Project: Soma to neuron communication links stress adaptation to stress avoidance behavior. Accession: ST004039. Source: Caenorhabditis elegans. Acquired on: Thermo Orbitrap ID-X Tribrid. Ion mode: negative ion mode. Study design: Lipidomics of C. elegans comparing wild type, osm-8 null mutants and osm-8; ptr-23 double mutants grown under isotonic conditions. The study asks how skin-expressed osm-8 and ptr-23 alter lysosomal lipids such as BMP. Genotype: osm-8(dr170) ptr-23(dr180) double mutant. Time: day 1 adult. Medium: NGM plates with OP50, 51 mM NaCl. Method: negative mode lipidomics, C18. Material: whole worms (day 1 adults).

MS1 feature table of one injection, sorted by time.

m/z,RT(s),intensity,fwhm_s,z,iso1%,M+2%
443.2088,182,5.1e4,8,-,-,-
365.2119,184,3.7e5,12,1,24,-
530.2885,184,7.3e4,6,-,-,-
364.2046,184,5.1e4,21,-,-,-
492.2728,185,1.6e5,8,-,-,-
591.3387,185,4.9e4,9,-,-,-
393.1762,185,4.5e4,12,-,-,-
665.0608,187,1.1e5,6,-,-,-
377.2654,188,7.5e4,8,-,-,-
547.3126,188,7.2e4,62,-,-,-
367.0886,190,2.8e5,11,1,18,-
734.4243,190,1.9e5,12,1,35,-
377.1639,190,1.3e5,9,-,-,-
949.5264,190,4.6e4,30,-,-,-
551.2707,190,4.4e4,17,-,-,-
365.1639,191,1.8e5,12,-,-,-
425.1850,191,1.4e5,9,-,-,-
342.2647,191,9.5e4,17,-,-,-
760.4398,191,6.3e4,11,-,-,-
517.2286,191,5.6e4,75,-,-,-
254.2205,191,5.2e4,12,-,-,-
426.3303,191,5.1e4,18,-,-,-
431.2646,191,4.8e4,61,-,-,-
560.2966,193,3.7e5,8,-,-,-
296.2594,193,1.2e5,11,-,-,-
573.3299,193,9.5e4,15,-,-,-
360.2752,193,7.3e4,9,-,-,-
350.2465,193,6.7e4,8,-,-,-
376.1691,193,6.2e4,36,-,-,-
471.3324,193,5.9e4,35,-,-,-
513.2700,193,5.7e4,9,-,-,-
473.2025,193,5.6e4,24,-,-,-
288.9979,193,5.5e4,14,-,-,-
1006.6843,194,2.6e5,6,1,47,-
999.6413,194,1.1e5,6,-,-,-
385.1501,194,6.8e4,52,-,-,-
460.3277,194,6.4e4,9,-,-,-
409.2956,194,6.1e4,67,-,-,-
485.2752,194,6.1e4,27,-,-,-
360.1742,194,5.3e4,21,-,-,-
281.1029,194,5.1e4,18,-,-,-
704.4138,194,5.0e4,29,-,-,-
503.2127,194,4.8e4,30,-,-,-
662.3647,196,1.5e5,12,-,-,-
357.2043,196,9.0e4,11,-,-,-
399.1657,196,7.0e4,119,-,-,-
507.2808,196,6.6e4,20,-,-,-
515.2859,196,5.9e4,128,-,-,-
583.4217,196,5.1e4,17,-,-,-
311.1134,196,4.6e4,52,-,-,-
381.1407,197,3.9e5,11,-,-,-
669.4084,197,2.6e5,9,1,33,-
1115.7963,197,2.0e5,8,-,-,-
513.3686,197,1.9e5,8,-,-,-
1108.7525,197,1.7e5,8,-,-,-
573.3897,197,1.7e5,9,1,39,-
411.2749,197,1.3e5,17,-,-,-
506.3246,197,1.1e5,14,-,-,-
517.2652,197,1.0e5,56,-,-,-
566.3459,197,9.0e4,8,-,-,-
590.3803,197,8.6e4,6,-,-,-
559.3122,197,7.0e4,21,-,-,-
330.1638,197,5.7e4,70,-,-,-
491.2129,197,4.9e4,61,-,-,-
690.3981,197,4.5e4,32,-,-,-
475.2179,199,8.6e4,125,-,-,-
507.2443,199,7.0e4,53,-,-,-
559.2758,199,5.9e4,18,-,-,-
441.2123,199,5.8e4,26,-,-,-
432.2317,199,5.8e4,73,-,-,-
545.2965,199,5.7e4,73,-,-,-
391.2334,199,4.8e4,29,-,-,-
535.3118,199,4.7e4,8,-,-,-
310.2386,200,2.9e5,9,-,-,-
402.2858,200,1.6e5,11,-,-,-
591.3020,200,6.5e4,15,-,-,-
389.2904,200,5.8e4,56,-,-,-
816.4659,200,5.8e4,29,-,-,-
509.2602,200,5.6e4,18,-,-,-
499.2544,200,4.9e4,36,-,-,-
447.0637,202,1.7e5,15,-,-,-
682.3930,202,1.2e5,11,-,-,-
766.4503,202,6.0e4,12,-,-,-
371.3164,202,5.8e4,18,-,-,-
344.2803,203,2.9e5,9,-,-,-
638.3672,203,8.1e4,12,-,-,-
415.2698,203,5.3e4,18,-,-,-
678.3981,205,3.9e5,12,1,34,-
263.2015,205,1.9e5,11,-,-,-
560.2967,205,1.8e5,6,-,-,-
696.4088,205,7.9e4,11,-,-,-
289.0928,205,6.6e4,134,-,-,-
455.2647,205,5.7e4,27,-,-,-
561.3348,206,1.2e5,9,-,-,-
760.4396,206,7.2e4,12,-,-,-
305.1240,206,5.7e4,135,-,-,-
418.2161,206,4.8e4,38,-,-,-
543.3538,206,4.7e4,21,-,-,-
285.2434,208,1.9e5,14,-,-,-
461.3116,208,1.2e5,18,-,-,-
693.0919,208,1.2e5,6,-,-,-
716.4137,208,5.7e4,9,-,-,-
277.1808,208,5.2e4,43,-,-,-
373.2592,208,4.8e4,9,-,-,-
393.2127,208,4.6e4,14,-,-,-
421.1536,210,4.3e5,12,-,-,-
575.0932,210,2.2e5,17,1,42,-
513.1286,210,1.6e5,15,-,-,-
341.2330,210,1.5e5,44,-,-,-
361.1325,210,1.1e5,9,-,-,-
550.3145,210,9.0e4,18,-,-,-
381.3007,210,8.5e4,55,-,-,-
624.3323,210,7.4e4,9,-,-,-
441.2490,210,6.0e4,35,-,-,-
525.3793,210,6.0e4,53,-,-,-
992.5344,210,4.5e4,46,-,-,-
298.2467,211,2.1e5,113,-,-,-
606.3776,211,2.1e5,6,-,-,-
383.2800,211,1.9e5,47,-,-,-
319.2276,211,1.3e5,6,-,-,-
387.2749,211,1.3e5,11,-,-,-
527.3950,211,9.7e4,35,-,-,-
371.2436,211,8.5e4,49,-,-,-
946.5285,211,6.3e4,12,-,-,-
457.3168,211,5.9e4,43,-,-,-
632.3566,211,5.8e4,17,-,-,-
533.2966,213,1.1e5,62,-,-,-
399.2748,213,1.1e5,35,-,-,-
509.3845,213,1.1e5,38,-,-,-
447.3113,213,1.1e5,6,-,-,-
507.3324,213,1.0e5,18,-,-,-
483.3325,213,1.0e5,18,-,-,-
924.5230,213,9.9e4,37,1,79,-
423.3476,213,8.5e4,41,-,-,-
323.2591,213,8.3e4,20,-,-,-
401.2905,213,6.1e4,26,-,-,-
960.5440,214,2.3e5,23,-,-,-
730.4294,214,2.2e5,14,1,65,-
487.3273,214,2.0e5,9,-,-,-
355.2850,214,1.8e5,43,-,-,-
283.2277,214,1.6e5,140,-,-,-
325.2383,214,1.6e5,37,-,-,-
353.2694,214,1.5e5,29,-,-,-
660.3877,214,1.5e5,20,-,-,-
411.3112,214,1.2e5,43,-,-,-
944.5492,214,1.2e5,38,1,81,-
828.4660,214,9.7e4,27,-,-,-
301.1967,214,9.3e4,9,-,-,-
399.3112,214,9.3e4,41,-,-,-
553.4108,214,9.1e4,32,-,-,-
468.3772,214,8.8e4,44,-,-,-
942.5333,214,8.3e4,44,-,-,-
453.3947,214,7.5e4,14,-,-,-
487.2909,214,6.7e4,133,-,-,-
391.1794,216,3.9e5,6,-,-,-
451.2005,216,3.6e5,9,-,-,-
301.2383,216,3.1e5,8,-,-,-
372.2753,216,2.4e5,8,-,-,-
313.2383,216,2.4e5,40,-,-,-
483.3688,216,2.0e5,14,-,-,-
385.2955,216,2.0e5,11,-,-,-
465.2232,216,1.8e5,8,-,-,-
413.3269,216,1.7e5,44,-,-,-
329.2333,216,1.7e5,27,-,-,-
722.4245,216,1.5e5,9,-,-,-
648.3880,216,1.4e5,12,-,-,-
503.2859,216,1.4e5,12,-,-,-
704.4136,216,1.4e5,15,-,-,-
299.2226,216,1.2e5,43,-,-,-
950.5369,216,1.2e5,41,-,-,-
451.3425,216,1.1e5,40,-,-,-
846.4761,216,9.8e4,21,-,-,-
537.4158,216,9.7e4,32,-,-,-
288.2927,216,9.2e4,12,-,-,-
456.3772,216,9.1e4,46,-,-,-
397.2592,216,9.0e4,30,-,-,-
422.1547,216,8.9e4,11,-,-,-
481.3531,216,8.8e4,23,-,-,-
443.3011,216,7.2e4,37,-,-,-
499.3637,216,6.6e4,29,-,-,-
496.4087,216,6.0e4,14,-,-,-
441.2852,216,5.9e4,99,-,-,-
513.3428,216,4.7e4,24,-,-,-
369.3006,217,4.1e5,37,1,37,-
530.1973,217,3.8e5,8,-,-,-
706.4298,217,3.2e5,12,-,-,-
327.2539,217,3.2e5,35,1,30,-
397.3318,217,3.1e5,26,-,-,-
469.3896,217,2.3e5,35,-,-,-
774.4554,217,2.1e5,14,1,48,-
926.5382,217,2.0e5,15,1,56,-
602.3460,217,2.0e5,11,-,-,-
453.3581,217,2.0e5,29,-,-,-
397.2956,217,1.9e5,9,-,-,-
553.4470,217,1.7e5,49,-,-,-
525.4157,217,1.7e5,29,-,-,-
932.5282,217,1.7e5,15,-,-,-
371.2800,217,1.6e5,46,-,-,-
427.3426,217,1.5e5,29,-,-,-
513.3796,217,1.5e5,14,-,-,-
367.3214,217,1.4e5,55,-,-,-
523.4000,217,1.4e5,26,-,-,-
962.5593,217,1.3e5,37,-,-,-
369.2643,217,1.3e5,76,-,-,-
483.4053,217,1.3e5,32,-,-,-
565.4470,217,1.3e5,27,-,-,-
339.2537,217,1.2e5,32,-,-,-
355.2486,217,1.1e5,17,-,-,-
447.2596,217,1.0e5,47,-,-,-
425.2905,217,1.0e5,41,-,-,-
952.5530,217,9.8e4,59,-,-,-
313.2020,217,9.6e4,49,-,-,-
527.4315,217,9.5e4,15,-,-,-
469.3169,217,9.4e4,17,-,-,-
493.3894,217,9.4e4,47,-,-,-
427.2699,217,9.0e4,26,-,-,-
539.3951,217,8.9e4,34,-,-,-
414.3305,217,8.5e4,15,-,-,-
720.4091,217,7.9e4,9,-,-,-
311.1136,217,7.8e4,9,-,-,-
541.3743,217,7.6e4,32,-,-,-
485.3843,217,7.6e4,40,-,-,-
443.3375,217,6.9e4,24,-,-,-
344.2803,219,4.1e5,6,-,-,-
311.2590,219,2.8e5,29,-,-,-
467.3738,219,2.2e5,43,-,-,-
409.3319,219,2.0e5,26,-,-,-
481.3894,219,1.9e5,18,-,-,-
367.2850,219,1.9e5,30,-,-,-
437.3632,219,1.8e5,40,-,-,-
451.3789,219,1.8e5,38,-,-,-
327.2176,219,1.5e5,26,-,-,-
439.3426,219,1.5e5,38,-,-,-
395.3163,219,1.5e5,35,-,-,-
497.3845,219,1.4e5,35,-,-,-
511.4001,219,1.4e5,41,-,-,-
541.4108,219,1.4e5,18,-,-,-
441.3582,219,1.3e5,37,-,-,-
455.3376,219,1.2e5,21,-,-,-
441.3218,219,1.2e5,61,-,-,-
934.5432,219,1.2e5,40,-,-,-
256.1998,219,1.1e5,23,-,-,-
961.5471,219,1.0e5,27,-,-,-
471.3688,219,1.0e5,29,-,-,-
551.4315,219,9.9e4,50,-,-,-
467.3374,219,9.5e4,43,-,-,-
595.4575,219,9.0e4,32,-,-,-
830.4815,219,9.0e4,40,-,-,-
581.4420,219,8.1e4,47,-,-,-
609.4731,219,7.7e4,46,-,-,-
639.4837,219,7.4e4,40,-,-,-
635.0598,219,7.1e4,18,-,-,-
943.5365,219,6.9e4,24,-,-,-
287.2228,219,6.5e4,17,-,-,-
411.3476,220,3.5e5,35,1,28,-
564.3438,220,2.0e5,9,-,-,-
383.3163,220,1.8e5,29,-,-,-
439.3788,220,1.6e5,47,-,-,-
748.4398,220,1.5e5,9,-,-,-
567.4265,220,1.2e5,30,-,-,-
469.3531,220,1.1e5,35,-,-,-
357.2644,220,9.2e4,37,-,-,-
652.3827,220,8.6e4,12,-,-,-
479.4104,220,5.1e4,15,-,-,-
425.3268,222,2.0e5,44,-,-,-
353.3057,222,1.9e5,34,-,-,-
604.3617,222,1.2e5,6,-,-,-
583.4580,222,9.5e4,21,-,-,-
948.5206,222,9.5e4,27,-,-,-
415.2695,222,8.5e4,15,-,-,-
721.4488,222,7.6e4,8,-,-,-
346.2595,222,7.3e4,41,-,-,-
511.3636,222,4.9e4,12,-,-,-
744.4450,223,2.7e5,14,-,-,-
405.2220,223,2.1e5,8,-,-,-
388.3065,223,2.0e5,8,-,-,-
738.4559,223,1.6e5,11,-,-,-
739.0189,223,1.4e5,8,-,-,-
309.2434,223,8.4e4,9,-,-,-
367.2487,223,6.6e4,73,-,-,-
946.5636,223,6.5e4,37,-,-,-
606.3410,223,6.3e4,11,-,-,-
455.3010,223,5.3e4,11,-,-,-
517.3379,225,4.3e5,8,-,-,-
698.2859,225,2.6e5,6,-,-,-
299.0263,225,2.2e5,8,-,-,-
325.2747,225,1.9e5,43,-,-,-
277.2068,225,1.2e5,6,-,-,-
795.2725,225,1.2e5,6,-,-,-
908.5274,225,9.9e4,12,-,-,-
794.4813,225,8.7e4,6,-,-,-
387.2749,225,8.1e4,23,-,-,-
454.3616,225,6.3e4,11,-,-,-
824.4711,225,6.2e4,23,-,-,-
510.4240,225,6.2e4,69,-,-,-
800.4708,225,5.8e4,52,-,-,-
440.3824,225,5.7e4,15,-,-,-
627.4836,225,5.4e4,12,-,-,-
870.5126,225,5.2e4,11,-,-,-
359.2199,226,4.0e5,8,-,-,-
423.2724,226,2.3e5,6,-,-,-
503.2137,226,2.2e5,8,-,-,-
494.3152,226,1.7e5,12,-,-,-
280.2281,226,1.4e5,6,-,-,-
574.3124,226,1.2e5,11,-,-,-
616.3615,226,1.2e5,15,-,-,-
481.4258,226,9.6e4,50,-,-,-
625.4682,226,8.3e4,32,-,-,-
555.3901,226,7.0e4,9,-,-,-
623.4522,226,6.0e4,9,-,-,-
413.2540,226,5.3e4,64,-,-,-
358.2959,228,3.1e5,14,-,-,-
455.3739,228,2.3e5,32,-,-,-
331.2276,228,1.1e5,6,-,-,-
676.3806,228,1.1e5,6,-,-,-
590.3461,228,9.5e4,11,-,-,-
666.3979,228,8.0e4,17,-,-,-
385.1500,228,5.0e4,12,-,-,-
414.3585,229,3.3e5,9,1,28,-
264.1603,229,6.7e4,8,-,-,-
576.0931,229,5.5e4,12,-,-,-
692.4136,231,2.7e5,11,1,38,-
642.3771,231,1.3e5,8,-,-,-
495.4051,231,1.1e5,58,-,-,-
888.5231,231,9.2e4,40,-,-,-
337.2747,231,7.9e4,9,-,-,-
465.3945,231,7.9e4,53,-,-,-
892.4809,231,6.6e4,23,-,-,-
535.4363,231,6.4e4,38,-,-,-
451.2181,231,6.0e4,14,-,-,-
387.2384,231,6.0e4,64,-,-,-
427.3061,232,2.0e5,9,-,-,-
575.3459,232,1.8e5,6,-,-,-
592.3617,232,1.0e5,8,-,-,-
718.4295,232,8.9e4,17,-,-,-
569.4422,232,8.0e4,26,-,-,-
770.4609,232,7.6e4,11,-,-,-
788.4711,232,7.3e4,18,-,-,-
896.5285,232,6.9e4,20,-,-,-
475.2905,232,5.1e4,11,-,-,-
501.1286,234,1.9e5,17,-,-,-
277.1808,234,7.1e4,21,-,-,-
583.4211,234,6.1e4,21,-,-,-
537.4521,234,5.8e4,58,-,-,-
581.4785,234,5.5e4,17,-,-,-
473.2024,234,4.6e4,14,-,-,-
439.1826,235,1.1e5,8,-,-,-
527.3586,235,9.2e4,6,-,-,-
916.5552,235,7.2e4,11,-,-,-
520.3039,235,6.9e4,11,-,-,-
369.2278,235,4.9e4,14,-,-,-
354.3090,235,4.9e4,20,-,-,-
386.2390,237,1.8e5,14,-,-,-
313.0783,237,1.4e5,9,-,-,-
858.4760,237,1.1e5,37,1,49,-
539.4314,237,1.1e5,56,-,-,-
903.5425,237,4.9e4,14,-,-,-
327.2903,239,1.5e5,8,-,-,-
341.3058,239,9.8e4,43,-,-,-
357.2643,239,7.0e4,15,-,-,-
843.4845,239,6.1e4,30,-,-,-
625.5043,239,5.0e4,15,-,-,-
431.3163,240,4.1e5,6,1,29,-
384.3116,240,2.7e5,8,1,25,-
463.3275,240,2.6e5,8,-,-,-
491.3376,240,1.6e5,6,-,-,-
567.4627,240,9.0e4,76,-,-,-
555.4263,240,8.1e4,44,-,-,-
876.4856,240,6.7e4,18,-,-,-
674.4031,240,6.6e4,11,-,-,-
595.4939,240,5.7e4,27,-,-,-
840.4644,240,5.2e4,15,-,-,-
403.2697,240,5.1e4,24,-,-,-
434.2109,240,4.7e4,23,-,-,-
802.4871,240,4.4e4,9,-,-,-
506.3247,242,3.0e5,6,-,-,-
450.2986,242,2.9e5,6,-,-,-
522.3198,242,2.0e5,6,-,-,-
335.2202,242,1.9e5,6,-,-,-
630.3772,242,1.4e5,8,-,-,-
860.4913,242,1.3e5,27,1,50,-
561.0952,242,1.3e5,9,-,-,-
914.5388,242,1.1e5,41,-,-,-
902.5385,242,9.0e4,46,-,-,-
886.5436,242,8.3e4,34,-,-,-
913.5626,242,7.8e4,58,-,-,-
272.1219,242,6.0e4,67,-,-,-
910.5437,243,1.6e5,29,1,64,-
608.3932,243,1.6e5,8,-,-,-
842.4808,243,1.3e5,53,-,-,-
455.3162,243,1.3e5,6,-,-,-
784.4761,243,1.2e5,12,-,-,-
467.2388,243,8.0e4,9,-,-,-
274.1012,243,7.3e4,87,-,-,-
874.5442,243,5.0e4,35,-,-,-
561.2913,243,4.8e4,53,-,-,-
376.1841,245,4.2e5,12,1,23,-
435.1512,245,2.0e5,9,-,-,-
303.2417,245,1.8e5,6,-,-,-
259.2429,245,1.7e5,8,-,-,-
